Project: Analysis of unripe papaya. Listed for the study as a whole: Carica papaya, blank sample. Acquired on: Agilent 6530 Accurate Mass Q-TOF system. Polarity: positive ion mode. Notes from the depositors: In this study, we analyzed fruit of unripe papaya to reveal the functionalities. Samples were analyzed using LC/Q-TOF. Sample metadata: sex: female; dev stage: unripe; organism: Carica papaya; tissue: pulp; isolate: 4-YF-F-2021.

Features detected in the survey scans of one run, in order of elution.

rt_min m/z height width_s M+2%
16.05 151.949 1.4e3 24 -
16.06 158.001 1.6e3 7 -
16.15 441.138 2.8e3 4 -
16.16 274.199 1.4e3 10 -
16.20 425.141 1.9e3 5 -
16.20 140.953 1.4e3 15 -
16.20 143.001 2.6e3 24 -
16.20 117.090 2.0e3 7 -
16.26 182.970 1.3e3 8 -
16.28 274.201 1.5e3 3 -
16.28 332.148 1.5e3 4 -
16.32 188.092 1.9e3 16 -
16.32 182.968 1.3e3 4 -
16.37 319.205 1.9e3 6 -
16.42 140.953 1.3e3 6 -
16.46 143.001 2.4e3 29 -
16.48 59.050 1.8e3 37 -
16.50 140.954 1.4e3 6 -
16.51 328.211 3.4e3 6 -
16.54 131.106 1.3e3 4 -
16.57 182.972 1.5e3 9 -
16.58 158.002 1.9e3 11 -
16.59 158.964 3.3e3 11 -
16.59 433.281 1.7e3 5 -
16.59 182.968 1.4e3 2 -
16.62 182.972 1.3e3 3 -
16.63 194.081 1.9e3 4 -
16.63 158.002 1.6e3 9 -
16.63 340.213 1.3e3 3 -
16.67 182.970 1.3e3 2 -
16.69 151.949 1.4e3 23 -
16.73 257.191 1.5e3 3 -
16.73 128.023 1.4e3 9 -
16.76 382.171 1.3e3 5 -
16.77 158.964 3.3e3 35 -
16.82 223.987 1.8e3 20 -
16.83 140.956 1.3e3 4 -
16.84 131.106 3.3e3 4 -
16.84 331.114 2.5e3 3 -
16.85 122.966 1.6e3 2 -
16.85 193.147 1.6e3 3 -
16.90 142.999 1.6e3 1 -
16.92 143.000 2.2e3 6 -
16.94 477.304 1.3e3 5 -
16.95 182.971 1.3e3 8 -
16.96 419.253 1.7e3 5 -
16.99 158.001 1.7e3 51 -
17.00 757.214 1.3e3 4 -
17.04 266.176 2.1e3 2 -
17.05 223.988 2.0e3 18 -
17.05 182.969 1.3e3 1 -
17.06 266.173 2.4e3 4 -
17.06 531.339 1.8e3 3 -
17.09 292.188 1.3e3 2 -
17.10 290.173 1.6e3 5 -
17.13 313.137 2.1e3 3 -
17.14 252.084 1.4e3 4 -
17.15 182.972 1.3e3 1 -
17.17 259.208 1.7e3 4 -
17.18 111.012 1.4e3 2 -
17.22 520.329 3.4e3 4 -
17.26 491.342 1.3e3 2 -
17.27 122.964 2.0e3 28 -
17.28 223.988 2.0e3 21 -
17.28 384.199 2.6e3 5 -
17.29 152.036 1.3e3 7 -
17.29 282.208 1.3e3 3 -
17.30 302.188 1.5e3 3 -
17.30 491.349 1.3e3 3 -
17.32 140.953 1.3e3 34 -
17.40 400.121 1.4e3 5 -
17.42 493.360 2.1e3 5 -
17.42 355.257 2.0e3 5 -
17.42 597.141 1.4e3 4 -
17.43 256.189 1.3e3 4 -
17.50 564.354 1.9e3 5 -
17.50 158.964 2.9e3 18 -
17.52 477.356 3.6e3 5 -
17.56 122.964 2.1e3 29 -
17.57 247.690 1.3e3 3 -
17.57 223.990 1.5e3 2 -
17.58 140.953 1.3e3 15 -
17.59 168.050 3.0e3 17 -
17.59 128.025 1.3e3 13 -
17.61 223.990 1.6e3 7 -
17.62 149.044 3.8e3 78 -
17.62 143.001 2.2e3 41 -
17.63 158.002 1.3e3 6 -
17.64 266.081 1.9e3 5 -
17.65 374.148 3.3e3 3 -
17.66 374.142 3.5e3 3 -
17.66 152.036 1.4e3 14 -
17.66 158.967 2.4e3 2 -
17.66 103.956 1.3e3 16 -
17.69 223.987 1.8e3 5 -
17.71 143.001 2.3e3 24 -
17.72 158.965 2.8e3 23 -
17.72 182.970 1.4e3 13 -
17.77 325.220 3.1e3 4 -
17.80 325.223 2.3e3 4 -
